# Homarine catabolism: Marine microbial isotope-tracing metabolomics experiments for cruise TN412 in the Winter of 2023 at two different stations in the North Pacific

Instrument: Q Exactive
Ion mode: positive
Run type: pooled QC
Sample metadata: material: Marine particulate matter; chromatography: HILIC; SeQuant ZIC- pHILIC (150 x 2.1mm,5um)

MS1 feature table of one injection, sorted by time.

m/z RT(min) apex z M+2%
240.109 9.54 4.4e4 - -
134.081 9.54 4.3e4 - -
174.113 9.54 3.9e4 - -
228.124 9.54 3.7e4 - -
84.056 9.56 3.0e5 - -
126.066 9.56 2.7e5 - -
136.087 9.56 2.6e5 - -
117.066 9.56 2.2e5 - -
152.082 9.56 1.9e5 - -
156.077 9.56 1.8e5 - -
166.098 9.56 1.6e5 - -
138.066 9.56 1.4e5 - -
114.066 9.56 1.4e5 - -
130.098 9.56 1.3e5 - -
116.082 9.56 1.3e5 - -
220.119 9.56 1.0e5 - -
146.081 9.56 8.9e4 - -
126.103 9.56 8.2e4 - -
127.050 9.56 6.3e4 - -
125.090 9.56 4.1e4 - -
412.941 9.56 3.8e4 - -
245.150 9.56 3.6e4 - -
83.536 9.59 3.6e4 - -
187.955 9.59 3.5e4 - -
114.987 9.61 6.8e4 - -
281.909 9.61 5.8e4 - -
317.831 9.61 5.7e4 - -
607.742 9.61 3.7e4 - -
397.757 9.62 1.5e5 - -
399.755 9.62 1.3e5 - -
170.118 9.62 8.7e4 - -
242.880 9.62 7.2e4 - -
298.806 9.62 6.8e4 - -
506.793 9.62 4.8e4 - -
188.952 9.62 4.3e4 - -
511.892 9.62 3.8e4 - -
145.927 9.62 3.4e4 - -
111.805 9.62 3.2e4 - -
204.964 9.64 1.0e5 - -
244.878 9.64 5.9e4 - -
605.743 9.64 5.1e4 - -
310.890 9.64 4.8e4 - -
508.791 9.64 4.7e4 - -
401.752 9.64 4.0e4 - -
339.833 9.64 3.9e4 - -
148.097 9.64 3.9e4 - -
184.956 9.65 2.7e5 1 110
395.759 9.65 1.1e5 - -
116.985 9.65 7.6e4 - -
285.904 9.65 6.4e4 - -
223.063 9.65 5.6e4 - -
603.746 9.65 5.2e4 - -
300.804 9.67 7.3e4 - -
240.882 9.67 4.1e4 - -
341.831 9.67 4.0e4 - -
202.966 9.68 8.8e4 - -
442.192 9.68 5.4e4 - -
246.993 9.68 4.5e4 - -
581.576 9.68 4.5e4 - -
402.712 9.68 4.1e4 - -
265.177 9.68 3.6e4 - -
579.578 9.68 3.6e4 - -
152.071 9.70 2.1e5 1 -
158.118 9.70 1.7e5 - -
283.907 9.70 1.1e5 1 -
121.040 9.70 1.0e5 - -
207.069 9.70 7.4e4 - -
115.123 9.70 5.9e4 - -
93.045 9.70 5.6e4 - -
228.982 9.70 5.5e4 - -
226.984 9.70 5.0e4 - -
248.991 9.70 5.0e4 - -
230.248 9.70 3.5e4 - -
319.829 9.70 3.4e4 - -
83.038 9.70 3.3e4 - -
150.027 9.70 3.3e4 - -
167.047 9.70 3.3e4 - -
229.978 9.71 6.5e4 - -
315.833 9.71 5.9e4 - -
312.888 9.71 4.8e4 - -
121.081 9.71 4.4e4 - -
583.574 9.71 4.3e4 - -
117.068 9.71 4.3e4 - -
366.051 9.73 9.0e4 - -
226.053 9.73 3.5e4 - -
101.108 9.73 3.2e4 - -
122.085 9.74 2.0e5 - -
194.118 9.74 1.4e5 - -
467.726 9.74 3.9e4 - -
257.267 9.76 3.9e4 - -
143.082 9.77 2.2e5 - -
469.724 9.77 3.7e4 - -
225.079 9.79 6.0e4 - -
290.860 9.79 4.0e4 - -
94.546 9.81 7.5e4 - -
297.049 9.82 3.7e4 - -
187.144 9.82 3.2e4 - -
113.109 9.84 1.2e5 - -
244.944 9.84 7.1e4 - -
242.947 9.84 5.9e4 - -
